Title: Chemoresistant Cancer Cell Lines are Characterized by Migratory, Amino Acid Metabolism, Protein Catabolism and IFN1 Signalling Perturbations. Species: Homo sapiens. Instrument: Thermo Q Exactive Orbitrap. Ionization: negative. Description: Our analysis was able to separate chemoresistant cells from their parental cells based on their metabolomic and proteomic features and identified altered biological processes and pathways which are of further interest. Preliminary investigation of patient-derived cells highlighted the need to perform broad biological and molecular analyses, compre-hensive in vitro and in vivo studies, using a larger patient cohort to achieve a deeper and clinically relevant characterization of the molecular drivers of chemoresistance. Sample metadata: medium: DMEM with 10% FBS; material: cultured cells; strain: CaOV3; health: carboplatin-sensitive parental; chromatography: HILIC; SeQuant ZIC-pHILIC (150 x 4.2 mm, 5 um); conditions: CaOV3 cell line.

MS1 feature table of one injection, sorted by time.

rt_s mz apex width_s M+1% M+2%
18 96.935 3.5e6 5 - -
21 98.934 1.9e6 19 - -
22 98.967 8.7e5 20 - -
23 96.935 3.6e6 10 - -
28 89.024 2.5e6 7 - -
36 96.935 3.6e6 15 - -
40 89.024 2.6e6 11 - -
52 89.024 2.5e6 12 - -
52 98.934 2.0e6 99 - -
64 89.024 2.4e6 11 - -
65 96.935 3.4e6 8 - -
76 98.967 8.6e5 61 - -
79 96.935 3.4e6 5 - -
79 89.024 2.3e6 5 - -
89 105.936 3.5e6 91 - -
91 89.024 2.5e6 12 - -
93 96.935 3.3e6 6 - -
94 89.024 2.5e6 17 - -
100 96.935 3.2e6 5 - -
101 98.967 7.7e5 26 - -
106 96.935 3.4e6 6 - -
112 96.935 3.4e6 5 - -
116 105.936 3.6e6 9 - -
117 89.024 2.1e6 9 - -
123 96.935 3.7e6 19 - -
129 89.024 2.3e6 23 - -
135 96.935 3.3e6 14 - -
154 89.024 2.4e6 5 - -
155 96.935 3.6e6 22 - -
161 105.936 3.7e6 79 - -
170 96.935 3.2e6 12 - -
177 514.326 1.9e6 8 31 -
177 567.556 6.9e5 66 - -
178 581.526 1.2e6 12 - -
178 496.589 1.0e6 30 - -
178 579.528 9.3e5 18 - -
178 652.492 9.0e5 13 - -
178 332.173 8.4e5 8 - -
179 843.515 1.8e6 8 52 -
179 925.618 6.3e5 6 - -
180 817.501 2.3e6 9 48 -
180 771.516 2.2e6 10 60 -
180 845.530 1.7e6 9 60 -
180 793.500 1.4e6 8 49 -
180 791.483 1.1e6 8 51 -
180 654.491 7.1e5 10 - -
181 865.501 3.6e6 8 55 -
181 287.142 3.3e6 12 46 -
181 795.516 2.3e6 9 52 -
181 745.501 2.2e6 11 - -
181 841.501 1.7e6 9 62 -
181 585.203 1.1e6 10 - -
181 869.531 5.7e5 8 - -
182 571.180 4.2e6 9 27 73
182 797.531 1.6e6 10 55 -
182 799.547 1.4e6 9 50 -
182 769.500 1.1e6 7 50 -
182 908.560 9.2e5 8 - -
182 743.485 9.0e5 10 60 -
182 575.177 7.0e5 9 - -
182 449.249 6.9e5 8 54 -
182 699.449 6.6e5 8 56 -
182 650.495 6.6e5 11 - -
182 463.263 6.0e5 7 - -
183 773.531 3.2e6 11 43 16
183 280.134 2.4e6 24 39 -
183 926.570 1.3e6 7 - -
183 857.517 1.2e6 11 - -
183 719.486 1.2e6 11 - -
183 904.591 1.2e6 8 67 -
183 810.528 1.1e6 9 41 -
183 587.201 8.7e5 12 32 52
183 909.552 8.5e5 11 - -
183 881.516 7.9e5 9 - -
183 928.588 7.6e5 8 - -
183 814.554 7.1e5 7 - -
183 767.482 6.3e5 8 - -
183 873.557 5.7e5 9 69 -
184 274.126 4.9e6 17 - -
184 833.516 3.0e6 7 61 -
184 747.516 2.9e6 10 - -
184 859.531 2.4e6 8 49 -
184 788.540 2.3e6 8 43 -
184 911.573 1.2e6 8 48 56
184 910.578 1.2e6 10 - -
184 547.260 9.7e5 8 30 -
184 915.596 9.3e5 9 52 -
184 784.512 7.3e5 8 68 -
184 732.481 7.3e5 7 - -
184 876.559 6.8e5 8 - -
184 907.532 6.8e5 6 - -
184 832.511 6.5e5 8 - -
184 848.545 5.7e5 5 - -
184 883.533 3.6e6 9 56 -
184 887.562 3.2e6 9 51 28
184 861.548 2.8e6 9 48 -
184 835.530 1.7e6 7 56 -
184 489.277 1.1e6 10 - -
184 1175.774 8.0e5 6 - -
184 287.797 7.6e5 65 - -
184 551.430 7.2e5 13 - -
185 786.528 3.5e6 9 51 -
185 272.119 2.9e6 12 30 -
185 760.511 1.8e6 9 50 -
185 758.496 1.6e6 8 - -
185 284.217 9.6e5 12 - -
185 808.512 9.5e5 7 - -
185 812.543 9.1e5 8 65 -
185 394.695 8.9e5 33 - -
185 392.760 7.9e5 8 - -
185 805.487 6.4e5 6 - -
185 374.731 6.3e5 17 - -
186 138.860 4.0e6 14 - -
186 365.341 2.4e6 10 - -
186 655.419 1.2e6 13 - -
186 858.521 7.9e5 11 - -
186 569.441 7.5e5 8 - -
186 807.503 7.2e5 7 - -
186 564.343 6.5e5 6 - -
187 337.205 8.3e5 5 - -
187 354.246 7.9e5 9 - -
187 381.231 7.7e5 7 - -
188 353.199 1.5e6 11 - -
188 791.532 7.8e5 5 - -
190 309.279 2.8e6 20 - -
190 340.203 2.1e6 14 - -
190 283.322 2.0e6 5 - -
190 399.310 1.9e6 11 - -
190 472.092 1.5e6 12 - -
190 258.103 8.6e5 4 - -
190 831.589 7.0e5 5 - -
190 229.791 6.8e5 16 - -
190 390.699 6.1e5 16 - -
191 225.133 1.2e6 9 - -
192 307.264 1.9e6 17 - -
192 392.698 1.4e6 17 - -
192 297.279 1.2e6 14 - -
192 311.099 1.1e6 6 - -
192 470.094 8.7e5 7 - -
192 561.025 8.5e5 7 - -
193 309.172 2.8e6 26 - -
193 842.554 1.5e6 5 - -
193 295.263 1.3e6 11 - -
193 333.279 1.1e6 9 - -
193 259.111 4.6e6 15 34 -
193 305.248 2.5e6 17 - -
193 509.288 1.6e6 10 - -
193 623.455 1.6e6 6 - -
194 283.315 4.0e6 14 - -
194 305.215 3.3e6 14 - -
194 286.272 2.5e6 11 - -
194 725.598 2.0e6 10 - -
194 281.124 1.9e6 15 - -
194 321.242 1.5e6 11 - -
194 444.060 1.4e6 10 - -
194 442.064 9.6e5 7 - -
195 266.119 2.3e6 7 - -
195 740.512 1.4e6 14 - -
196 291.199 4.9e6 16 17 -
196 403.305 4.5e6 22 26 -
196 639.555 3.1e6 13 56 -
196 326.188 3.0e6 17 - -
196 746.511 2.9e6 14 - -
196 398.326 1.5e6 16 - -
197 299.258 4.7e6 22 - -
197 312.172 3.7e6 14 - -
197 724.597 3.6e6 11 - -
197 748.525 3.0e6 21 62 -
197 611.524 3.0e6 13 58 -
197 722.511 2.7e6 18 - -
197 312.299 2.6e6 22 - -
197 242.221 2.5e6 16 - -
197 816.539 1.9e6 20 - -
198 790.524 3.9e6 16 - -
198 764.512 3.7e6 17 50 -
198 89.024 2.7e6 81 - -
198 359.306 2.7e6 22 - -
198 371.278 2.3e6 25 - -
198 640.399 2.0e6 13 - -
198 265.162 1.5e6 5 - -
198 738.502 1.2e6 5 - -
199 283.289 4.5e6 30 - -
199 303.233 2.1e6 18 - -
199 344.166 1.5e6 8 - -
199 92.067 1.2e6 33 - -
199 255.125 1.1e6 8 - -
200 793.541 4.4e6 22 64 -
200 844.567 2.9e6 24 - -
200 658.515 2.6e6 14 - -
200 267.233 2.4e6 18 - -
200 337.053 1.9e6 11 - -
200 319.229 1.4e6 20 - -
201 742.538 3.0e6 26 - -
201 337.330 2.5e6 23 - -
201 599.524 1.9e6 10 - -
201 239.201 1.7e6 12 - -
201 252.204 1.5e6 7 - -
201 429.079 1.3e6 8 - -
202 696.566 3.0e6 21 - -
202 630.484 3.0e6 15 - -
